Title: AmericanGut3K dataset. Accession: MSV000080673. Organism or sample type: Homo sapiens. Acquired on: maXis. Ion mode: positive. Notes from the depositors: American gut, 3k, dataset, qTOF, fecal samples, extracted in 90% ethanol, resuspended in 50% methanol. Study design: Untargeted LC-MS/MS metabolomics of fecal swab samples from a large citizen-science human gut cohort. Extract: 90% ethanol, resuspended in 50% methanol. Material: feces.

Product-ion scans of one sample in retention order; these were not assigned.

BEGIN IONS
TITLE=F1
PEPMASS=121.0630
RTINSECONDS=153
79.053 92
93.068 52
103.054 999
104.057 106
121.064 599
END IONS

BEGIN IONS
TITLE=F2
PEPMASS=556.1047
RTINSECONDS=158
127.037 86
159.030 158
162.037 999
163.038 165
231.049 66
249.110 64
251.126 85
281.137 55
283.146 84
297.167 80
328.076 111
410.090 831
411.093 170
412.080 101
END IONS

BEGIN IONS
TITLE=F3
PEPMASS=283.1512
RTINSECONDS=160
86.094 43
99.043 69
112.072 32
116.071 54
146.161 29
161.103 35
165.800 30
178.037 32
246.118 31
261.081 35
265.142 238
267.124 38
281.134 127
283.150 999
END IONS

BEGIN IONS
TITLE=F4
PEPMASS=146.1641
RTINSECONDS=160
75.091 37
84.079 115
97.025 57
109.062 57
112.094 38
112.113 140
128.079 38
129.136 115
130.138 38
146.165 999
END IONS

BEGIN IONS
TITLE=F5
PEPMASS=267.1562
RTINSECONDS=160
101.055 115
111.079 105
117.068 113
125.059 107
157.087 162
159.080 103
175.093 148
213.110 118
231.122 274
249.112 308
249.143 115
250.117 211
265.142 162
267.156 999
END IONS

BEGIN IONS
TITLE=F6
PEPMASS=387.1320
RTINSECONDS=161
132.100 112
136.070 128
171.032 119
195.034 150
209.155 114
213.045 229
225.113 103
231.055 930
249.064 540
289.122 119
372.682 125
385.191 119
385.221 329
387.130 999
END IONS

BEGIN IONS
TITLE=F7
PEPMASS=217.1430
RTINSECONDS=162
81.068 141
95.043 110
107.087 114
125.093 245
134.039 117
136.088 121
137.051 117
141.085 158
167.106 110
168.111 107
184.053 196
195.033 114
215.146 107
217.143 999
END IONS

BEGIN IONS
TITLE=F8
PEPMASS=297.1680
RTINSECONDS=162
111.076 90
120.043 112
129.100 104
148.056 120
159.076 88
181.051 94
184.001 132
213.043 100
261.152 84
281.134 90
295.110 144
295.158 198
295.189 86
297.166 999
END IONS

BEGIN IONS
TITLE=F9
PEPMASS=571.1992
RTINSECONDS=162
181.048 999
182.052 85
199.059 233
199.143 64
211.096 94
235.098 83
295.141 75
311.149 120
337.140 83
339.176 63
343.102 205
348.104 63
375.123 63
427.263 64
END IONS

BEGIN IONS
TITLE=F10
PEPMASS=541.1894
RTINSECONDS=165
137.059 67
181.048 78
189.090 86
219.101 133
249.115 126
267.157 86
269.174 77
281.130 129
283.148 185
295.153 142
323.146 70
329.091 157
523.261 77
541.188 999
END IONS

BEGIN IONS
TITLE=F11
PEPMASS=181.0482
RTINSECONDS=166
97.966 49
110.031 56
119.082 91
135.085 54
138.024 63
153.053 101
157.971 98
159.194 77
163.074 68
169.057 56
171.067 65
178.061 65
179.064 84
181.048 999
END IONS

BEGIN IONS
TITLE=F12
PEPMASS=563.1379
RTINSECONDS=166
120.078 97
181.047 77
189.089 97
221.047 77
279.118 119
283.145 77
307.157 75
321.165 75
323.139 70
335.152 100
365.105 78
367.175 94
560.327 121
563.137 999
END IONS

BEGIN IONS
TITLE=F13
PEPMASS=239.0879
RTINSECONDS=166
93.066 73
123.084 86
148.042 69
163.076 71
165.037 78
167.004 78
176.117 71
195.030 76
211.132 94
220.104 73
221.115 151
223.951 84
234.153 80
239.086 999
END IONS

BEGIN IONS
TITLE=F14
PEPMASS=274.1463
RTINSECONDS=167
109.097 278
125.092 149
129.106 132
135.084 132
135.115 999
136.119 265
137.095 132
153.124 159
162.055 142
239.127 175
241.144 169
246.084 152
257.121 235
274.149 251
END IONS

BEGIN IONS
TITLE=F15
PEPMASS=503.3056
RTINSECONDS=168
89.058 999
133.086 500
135.086 114
177.110 266
192.049 118
193.081 100
221.139 132
265.160 116
267.158 150
277.102 109
281.818 114
417.687 102
435.217 102
503.310 583
END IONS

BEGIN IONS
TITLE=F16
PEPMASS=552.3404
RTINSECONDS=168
85.027 114
211.144 144
227.081 83
229.118 598
267.156 91
269.167 73
270.124 71
305.040 78
307.152 96
311.143 70
337.162 73
355.689 66
443.243 71
552.336 999
END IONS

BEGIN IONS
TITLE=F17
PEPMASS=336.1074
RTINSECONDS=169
86.094 25
116.071 24
117.059 25
130.063 71
133.082 23
160.075 999
161.079 78
171.110 22
205.130 24
223.106 26
299.128 22
336.105 112
END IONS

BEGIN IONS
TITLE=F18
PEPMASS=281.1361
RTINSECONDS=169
99.042 59
109.067 57
110.036 35
133.096 46
145.066 47
154.073 36
161.097 36
165.076 45
198.077 54
218.080 36
225.111 51
247.126 43
264.158 41
281.137 999
END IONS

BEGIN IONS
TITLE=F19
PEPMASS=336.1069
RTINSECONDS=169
86.097 32
130.063 69
132.082 26
143.119 43
158.070 29
160.074 999
161.077 123
197.122 29
336.107 201
END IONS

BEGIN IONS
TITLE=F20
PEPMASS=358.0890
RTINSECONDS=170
127.102 85
129.019 64
145.056 71
153.090 87
165.056 71
192.038 64
282.126 69
307.156 116
321.212 84
323.179 67
325.164 74
333.051 67
339.149 105
358.088 999
END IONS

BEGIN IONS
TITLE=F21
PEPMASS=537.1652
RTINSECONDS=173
167.069 148
175.149 156
180.109 109
181.049 260
193.159 183
211.168 999
212.173 172
219.102 427
249.111 642
313.143 123
373.226 129
471.144 170
534.305 156
537.160 228
END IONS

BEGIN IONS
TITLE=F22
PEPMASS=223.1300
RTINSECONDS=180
121.063 43
121.103 50
125.097 50
126.042 61
135.022 43
160.074 43
162.975 51
164.113 73
177.124 52
179.137 68
186.057 47
202.103 59
205.194 72
223.130 999
END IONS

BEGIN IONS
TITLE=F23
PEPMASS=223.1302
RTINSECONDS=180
121.104 27
134.041 33
141.959 38
145.098 31
149.134 45
154.063 27
155.998 30
160.078 38
163.115 36
168.028 27
194.118 34
212.086 29
214.039 30
223.129 999
END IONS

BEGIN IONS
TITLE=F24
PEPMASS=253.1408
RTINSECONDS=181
97.065 72
110.066 60
137.061 65
158.079 87
161.061 60
186.124 64
196.084 52
210.117 59
211.077 57
235.087 56
236.220 52
241.037 57
250.783 56
253.139 999
END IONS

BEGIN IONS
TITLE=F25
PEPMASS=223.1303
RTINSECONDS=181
101.051 51
105.016 41
109.064 52
149.047 44
149.135 70
160.070 84
162.030 68
175.063 43
176.999 64
177.046 52
179.138 49
205.145 44
207.139 48
223.129 999
END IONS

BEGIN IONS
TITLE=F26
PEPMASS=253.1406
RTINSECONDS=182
84.079 76
95.085 104
97.062 115
105.030 106
109.099 80
129.108 80
141.086 65
167.105 82
177.055 70
207.106 145
238.022 85
238.060 87
245.816 104
253.139 999
END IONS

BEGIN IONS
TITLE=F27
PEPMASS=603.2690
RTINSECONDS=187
181.049 51
209.047 66
227.060 149
245.069 330
246.071 41
263.080 374
415.164 999
416.167 195
417.169 36
433.174 49
END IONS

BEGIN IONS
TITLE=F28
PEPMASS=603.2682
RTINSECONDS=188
181.046 20
209.050 33
227.058 142
245.068 355
246.070 34
263.079 402
264.083 37
415.163 999
416.168 257
417.171 81
433.173 61
END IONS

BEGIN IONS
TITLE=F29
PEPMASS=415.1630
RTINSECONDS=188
125.092 48
171.031 82
189.041 96
191.037 47
209.052 129
227.057 452
245.068 895
246.069 142
263.079 997
264.088 77
281.087 128
413.189 62
413.217 58
415.162 999
END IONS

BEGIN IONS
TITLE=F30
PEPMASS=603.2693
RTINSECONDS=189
181.050 55
209.047 54
211.168 61
227.058 252
245.070 360
255.082 39
263.080 423
264.079 62
415.097 35
415.165 999
416.165 171
417.133 35
417.171 60
433.182 42
END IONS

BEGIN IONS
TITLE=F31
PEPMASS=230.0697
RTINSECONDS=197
105.032 510
106.036 91
149.058 454
150.062 472
163.027 49
179.000 146
181.037 59
197.011 233
207.052 98
212.099 122
213.106 41
215.022 203
225.062 64
230.069 999
END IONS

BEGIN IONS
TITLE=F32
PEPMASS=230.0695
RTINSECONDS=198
77.037 37
105.032 622
106.035 152
149.058 417
150.062 552
160.990 48
163.027 86
179.001 116
197.010 202
207.053 112
212.098 152
215.022 341
225.063 84
230.069 999
END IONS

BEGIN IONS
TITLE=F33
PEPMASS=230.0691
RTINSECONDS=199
105.032 978
106.036 170
149.059 488
150.062 560
160.990 84
163.027 69
178.999 198
181.034 77
197.013 309
207.054 154
212.102 118
215.023 298
225.061 109
230.070 999
END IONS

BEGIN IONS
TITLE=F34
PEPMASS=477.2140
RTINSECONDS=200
197.060 132
199.075 184
223.075 207
224.077 134
233.074 293
238.100 145
247.088 159
264.128 129
265.135 166
267.159 134
269.142 132
279.139 858
297.147 999
298.156 182
END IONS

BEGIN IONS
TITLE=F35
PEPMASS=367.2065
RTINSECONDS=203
146.058 53
160.075 33
165.090 42
243.056 31
249.140 54
251.122 80
265.145 36
271.168 39
309.167 81
347.197 59
349.198 106
365.156 136
365.193 247
367.208 999
END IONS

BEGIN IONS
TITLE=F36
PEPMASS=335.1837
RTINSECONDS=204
121.097 52
130.023 61
130.064 429
144.079 163
145.052 72
160.075 567
205.095 141
217.099 106
225.137 54
235.104 92
304.080 98
305.090 82
318.122 56
335.182 999
END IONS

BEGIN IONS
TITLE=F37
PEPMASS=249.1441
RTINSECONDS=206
81.066 71
82.904 108
97.030 71
142.122 95
143.107 95
192.098 121
195.066 82
208.093 95
211.062 76
213.081 171
221.041 110
221.102 95
239.128 74
249.145 999
END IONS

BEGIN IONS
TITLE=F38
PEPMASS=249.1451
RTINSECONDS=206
81.071 77
95.087 49
101.073 72
107.084 59
131.058 55
139.076 61
145.073 52
152.042 48
164.037 54
199.084 48
203.820 59
220.097 52
230.116 107
249.146 999
END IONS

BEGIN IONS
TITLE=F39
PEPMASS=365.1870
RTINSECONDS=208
123.078 73
160.085 52
209.116 66
221.114 71
252.132 53
291.184 63
305.697 56
318.141 55
347.179 73
349.195 73
354.715 59
362.877 62
363.176 82
365.192 999
END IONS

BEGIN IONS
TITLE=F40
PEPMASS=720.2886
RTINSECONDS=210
137.058 144
151.073 150
177.132 119
181.048 999
193.115 113
199.059 232
331.153 513
343.103 208
343.152 156
365.179 174
399.114 150
405.057 122
479.266 125
481.217 113
END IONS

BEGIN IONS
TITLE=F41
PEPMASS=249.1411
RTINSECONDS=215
84.043 157
95.086 64
121.103 66
145.102 57
151.109 66
169.121 64
171.118 77
176.092 73
196.101 73
198.074 68
205.105 86
207.076 64
241.119 66
249.143 999
END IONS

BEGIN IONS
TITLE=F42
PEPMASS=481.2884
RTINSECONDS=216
207.132 81
223.090 80
237.143 84
250.105 80
284.144 78
287.123 64
322.656 72
329.065 62
339.132 80
393.165 75
464.253 69
475.201 62
479.253 147
481.285 999
END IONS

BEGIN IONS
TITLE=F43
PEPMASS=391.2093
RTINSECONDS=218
107.084 125
135.079 100
141.093 105
149.098 111
167.070 81
227.126 81
267.894 115
355.184 94
373.203 107
373.222 109
387.959 88
389.188 94
389.252 157
391.207 999
END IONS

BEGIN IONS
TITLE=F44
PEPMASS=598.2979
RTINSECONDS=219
86.095 165
184.073 749
191.068 112
211.095 110
224.136 110
295.106 163
307.164 170
309.169 136
379.192 125
509.658 125
595.273 154
595.345 534
596.341 252
598.298 999
END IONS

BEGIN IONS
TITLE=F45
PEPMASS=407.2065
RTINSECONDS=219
95.051 88
127.074 64
152.056 64
161.098 64
188.080 61
233.089 74
245.074 108
251.124 195
343.232 61
373.186 64
389.052 62
396.198 62
405.190 306
407.204 999
END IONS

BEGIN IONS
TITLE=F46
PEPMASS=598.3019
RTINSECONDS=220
138.061 274
177.094 137
178.086 149
184.074 564
216.177 145
283.170 161
359.155 218
425.174 153
455.199 153
460.230 197
463.166 153
595.337 999
596.283 221
596.338 612
END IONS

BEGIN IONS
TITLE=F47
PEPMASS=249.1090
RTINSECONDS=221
84.041 36
107.073 44
111.045 40
129.102 42
135.082 53
136.013 59
186.102 38
206.103 51
214.156 49
215.103 38
220.000 38
229.263 55
230.104 41
249.108 999
END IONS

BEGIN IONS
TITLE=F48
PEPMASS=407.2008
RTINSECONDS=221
165.088 97
173.140 73
175.112 59
227.125 66
231.158 59
251.124 213
263.120 90
265.140 94
349.194 63
353.194 68
389.186 90
405.188 215
405.224 91
407.204 999
END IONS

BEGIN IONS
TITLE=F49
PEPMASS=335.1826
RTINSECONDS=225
95.084 51
97.096 58
111.077 72
149.098 60
160.073 87
163.082 53
190.103 46
211.057 44
235.131 51
253.074 45
324.184 44
333.171 89
333.201 57
335.183 999
END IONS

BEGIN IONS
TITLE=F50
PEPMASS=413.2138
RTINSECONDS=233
127.074 130
131.084 139
143.106 209
163.072 156
189.089 136
207.097 130
209.123 150
211.143 139
217.082 124
378.213 124
411.172 277
411.204 221
411.241 312
413.219 999
END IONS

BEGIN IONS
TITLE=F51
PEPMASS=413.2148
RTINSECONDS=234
91.984 98
137.063 100
165.088 95
183.134 93
209.117 107
219.069 82
297.130 89
337.165 93
359.225 135
379.255 96
395.241 107
411.204 154
411.247 146
413.214 999
END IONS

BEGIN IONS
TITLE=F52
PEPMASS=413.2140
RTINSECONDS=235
125.094 68
145.099 85
155.105 142
205.121 139
213.111 68
273.121 82
289.149 72
333.173 75
361.205 68
377.232 95
379.242 70
411.203 92
411.276 79
413.213 999
END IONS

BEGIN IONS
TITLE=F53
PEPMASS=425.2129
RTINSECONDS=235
149.096 129
165.091 93
180.106 101
195.099 88
215.064 98
305.182 127
356.194 88
373.206 106
392.264 124
398.206 109
423.201 173
423.232 303
423.282 98
425.213 999
END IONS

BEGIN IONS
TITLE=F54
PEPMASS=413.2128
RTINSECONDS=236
116.072 70
119.083 73
131.086 71
135.117 87
175.109 58
179.107 77
317.184 55
361.209 70
379.248 137
380.259 57
393.256 84
395.202 89
411.222 77
413.214 999
END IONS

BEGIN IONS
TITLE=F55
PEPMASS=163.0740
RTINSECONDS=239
105.032 999
118.940 78
120.080 73
142.949 75
142.967 59
143.048 73
149.026 128
151.067 89
163.073 960
END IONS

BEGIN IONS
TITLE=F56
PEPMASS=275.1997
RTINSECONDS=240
93.067 139
105.064 88
109.097 83
123.078 90
133.098 239
159.115 144
169.958 95
181.108 90
196.076 83
241.129 127
252.083 83
257.177 85
264.937 83
275.200 999
END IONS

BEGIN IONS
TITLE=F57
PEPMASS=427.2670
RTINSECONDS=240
118.096 135
123.080 188
127.109 165
151.074 152
169.133 115
227.068 119
233.164 155
235.090 129
335.146 115
366.185 119
393.262 119
425.253 152
425.284 158
427.268 999
END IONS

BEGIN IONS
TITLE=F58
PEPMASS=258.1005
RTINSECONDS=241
105.032 712
106.032 127
123.049 83
144.950 86
163.075 999
164.077 724
173.965 97
179.003 90
183.006 88
197.009 287
210.105 95
215.023 259
240.133 106
258.102 462
END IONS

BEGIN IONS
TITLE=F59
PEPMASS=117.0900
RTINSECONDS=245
97.035 999
117.089 689
END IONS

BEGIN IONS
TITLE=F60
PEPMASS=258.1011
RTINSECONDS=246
105.031 389
106.035 166
117.090 85
124.047 96
163.074 999
164.079 721
179.001 120
191.059 55
197.012 310
209.066 82
215.021 207
239.133 202
240.130 305
258.101 419
END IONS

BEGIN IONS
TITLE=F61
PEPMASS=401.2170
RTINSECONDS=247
125.095 230
127.109 128
148.087 125
153.092 125
181.128 140
189.115 143
191.148 160
211.134 149
217.144 146
239.100 131
245.138 160
289.199 125
307.200 122
401.222 999
END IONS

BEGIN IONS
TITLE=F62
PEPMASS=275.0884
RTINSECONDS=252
117.065 94
121.099 128
129.097 142
149.091 120
171.102 94
184.078 111
217.075 85
232.100 85
235.154 85
243.090 88
257.182 88
259.209 128
273.166 120
275.086 999
END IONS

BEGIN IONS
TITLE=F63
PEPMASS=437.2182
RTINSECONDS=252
86.095 96
97.104 74
123.083 72
153.087 140
163.074 100
178.159 78
186.115 96
213.109 74
270.133 92
375.032 78
401.266 106
417.263 146
435.268 999
437.217 609
END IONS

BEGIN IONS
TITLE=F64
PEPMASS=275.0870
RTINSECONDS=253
105.067 71
107.083 71
121.101 80
155.110 100
159.119 71
163.113 71
165.128 77
180.065 71
199.084 109
238.012 97
239.170 156
263.827 74
265.000 115
275.088 999
END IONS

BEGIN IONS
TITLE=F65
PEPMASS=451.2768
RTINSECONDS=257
97.099 113
125.094 420
171.101 86
189.109 238
227.128 494
228.124 81
245.139 999
246.141 138
397.221 235
415.234 482
416.237 97
417.239 61
433.248 59
449.251 127
END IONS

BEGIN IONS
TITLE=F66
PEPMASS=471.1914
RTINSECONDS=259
167.104 60
209.048 90
227.063 114
228.062 83
245.073 155
263.081 129
264.086 78
301.093 79
319.111 65
449.494 59
452.281 73
468.263 88
469.282 67
471.189 999
END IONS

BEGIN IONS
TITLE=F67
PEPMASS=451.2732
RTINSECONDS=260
125.094 306
126.099 51
171.101 177
189.112 175
227.128 872
228.130 47
245.137 528
246.143 118
397.222 220
415.233 999
416.237 177
417.231 46
433.244 53
449.254 50
END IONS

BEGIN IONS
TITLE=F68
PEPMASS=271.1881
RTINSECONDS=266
79.054 73
81.069 81
84.080 89
92.059 71
95.085 65
135.001 63
139.052 65
179.142 63
191.139 110
206.155 78
231.088 89
243.062 99
268.925 94
271.187 999
END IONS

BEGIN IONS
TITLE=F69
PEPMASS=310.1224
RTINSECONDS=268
97.064 178
100.020 521
116.015 549
118.033 315
166.955 999
184.971 147
211.171 356
223.017 300
254.065 347
276.209 147
290.194 172
291.211 153
293.208 412
310.120 371
END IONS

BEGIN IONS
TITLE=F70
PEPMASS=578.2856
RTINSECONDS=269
125.096 849
191.109 774
201.127 999
281.132 637
383.204 637
417.261 649
419.241 500
449.257 487
477.286 500
521.305 649
545.315 487
559.321 687
575.326 687
576.323 587
END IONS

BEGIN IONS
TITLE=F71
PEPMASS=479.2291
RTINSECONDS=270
85.063 176
115.080 122
119.083 114
147.080 98
183.145 91
297.176 88
377.132 93
377.194 101
391.682 93
443.262 116
476.330 91
477.245 267
477.289 189
479.227 999
END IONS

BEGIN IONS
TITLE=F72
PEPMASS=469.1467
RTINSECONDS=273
135.075 25
161.093 23
185.113 33
201.159 26
221.080 23
221.138 23
233.076 29
281.186 23
299.060 25
381.095 42
451.261 35
467.240 25
467.302 49
469.147 999
END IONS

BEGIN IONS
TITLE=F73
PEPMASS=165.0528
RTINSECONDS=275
84.956 61
120.079 90
121.027 211
165.054 999
END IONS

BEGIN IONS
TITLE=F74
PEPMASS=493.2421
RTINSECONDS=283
85.033 46
133.094 56
161.105 54
183.097 47
227.113 66
249.109 47
268.138 60
293.213 51
327.189 54
474.323 77
475.227 47
491.265 144
491.297 157
493.242 999
END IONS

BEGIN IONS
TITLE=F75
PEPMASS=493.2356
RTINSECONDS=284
84.082 35
109.099 40
159.126 38
163.073 51
191.108 46
217.080 44
227.167 39
243.203 36
290.832 41
457.252 36
476.267 41
479.509 46
491.295 94
493.241 999
END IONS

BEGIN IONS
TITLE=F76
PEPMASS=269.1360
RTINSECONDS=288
85.057 82
116.077 93
121.103 139
155.070 96
156.143 87
169.074 85
205.116 109
219.026 87
240.098 101
240.162 76
249.191 79
255.915 79
256.030 101
269.134 999
END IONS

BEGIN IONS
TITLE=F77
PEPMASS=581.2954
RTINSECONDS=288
135.115 144
171.114 118
194.122 138
227.164 144
337.234 173
373.656 118
437.250 126
463.274 120
464.197 135
464.268 120
578.302 150
578.341 441
579.346 999
581.295 523
END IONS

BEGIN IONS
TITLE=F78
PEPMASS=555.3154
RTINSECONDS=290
97.099 164
125.096 214
157.087 144
163.113 154
165.127 194
209.158 361
311.148 177
535.279 147
537.340 127
541.393 134
552.318 184
553.263 137
553.343 157
555.316 999
END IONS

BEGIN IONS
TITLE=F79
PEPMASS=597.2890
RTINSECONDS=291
197.059 62
197.078 69
227.132 57
305.180 59
335.193 44
336.205 61
410.180 76
461.151 40
509.356 43
594.342 90
594.376 48
595.281 99
595.352 181
597.289 999
END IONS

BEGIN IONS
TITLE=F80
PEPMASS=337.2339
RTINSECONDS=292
99.078 85
129.101 85
163.104 113
171.128 157
173.065 88
190.097 88
221.077 85
225.163 85
237.760 90
278.101 88
297.117 90
321.238 142
335.220 564
337.234 999
END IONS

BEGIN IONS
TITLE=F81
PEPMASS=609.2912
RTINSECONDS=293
183.105 80
210.069 64
223.137 55
227.129 85
251.126 62
253.143 56
277.189 79
279.224 64
402.221 59
554.293 70
589.379 71
607.299 162
607.346 205
609.286 999
END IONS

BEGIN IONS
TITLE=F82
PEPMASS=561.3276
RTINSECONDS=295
227.125 502
245.138 216
355.204 207
356.214 220
369.223 241
373.226 403
387.239 412
401.220 632
415.223 239
525.311 452
543.318 790
559.254 209
559.323 466
561.334 999
END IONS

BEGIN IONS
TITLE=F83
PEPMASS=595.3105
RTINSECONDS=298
123.080 100
209.075 131
221.128 100
246.145 109
297.248 107
309.169 112
407.206 214
407.256 109
557.343 124
563.335 117
592.304 90
593.304 257
593.337 300
595.308 999
END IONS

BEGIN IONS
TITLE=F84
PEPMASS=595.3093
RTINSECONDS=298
125.097 47
209.076 57
211.142 79
227.125 79
317.127 53
409.217 66
415.225 54
435.193 60
557.345 71
592.324 70
592.408 96
593.284 51
593.335 188
595.308 999
END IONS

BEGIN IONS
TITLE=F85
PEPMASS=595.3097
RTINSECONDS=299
117.076 71
137.058 65
213.111 82
225.166 82
227.128 117
271.172 74
288.171 67
337.233 121
338.249 82
409.207 108
576.326 106
592.319 102
593.324 376
595.307 999
END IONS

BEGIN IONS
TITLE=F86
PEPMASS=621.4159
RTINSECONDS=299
243.939 305
245.938 178
246.918 227
287.947 356
291.938 131
331.952 182
351.960 260
393.967 258
415.975 173
455.992 138
475.991 269
540.005 722
558.020 285
621.421 999
END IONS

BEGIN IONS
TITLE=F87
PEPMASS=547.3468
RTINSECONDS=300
123.039 214
125.097 272
171.103 302
189.113 281
190.118 247
245.140 443
359.242 244
369.227 281
387.240 999
388.241 247
529.341 678
530.328 208
545.350 373
547.346 760
END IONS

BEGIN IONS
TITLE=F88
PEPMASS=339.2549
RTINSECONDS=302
91.054 67
125.066 55
141.063 50
145.067 52
153.855 74
183.088 52
187.107 69
265.134 55
278.183 66
289.134 55
302.875 69
321.831 55
337.235 999
339.252 704
END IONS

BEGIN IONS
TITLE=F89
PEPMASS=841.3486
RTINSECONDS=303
131.086 149
169.097 134
189.101 104
269.052 125
371.207 155
444.173 173
455.312 104
525.286 113
701.319 137
781.336 161
837.418 116
837.465 116
839.401 128
841.343 999
END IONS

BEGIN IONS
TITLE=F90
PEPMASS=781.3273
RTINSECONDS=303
133.099 169
194.088 138
215.131 152
280.174 152
333.181 124
391.144 145
437.177 169
479.297 179
601.258 127
721.281 279
722.309 141
779.394 131
779.449 131
781.328 999
END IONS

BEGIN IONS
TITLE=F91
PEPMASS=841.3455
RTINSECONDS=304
118.074 112
154.058 109
193.092 131
339.198 112
438.738 118
479.222 202
523.329 138
602.269 131
647.792 115
700.322 112
749.672 125
781.317 160
782.324 195
841.340 999
END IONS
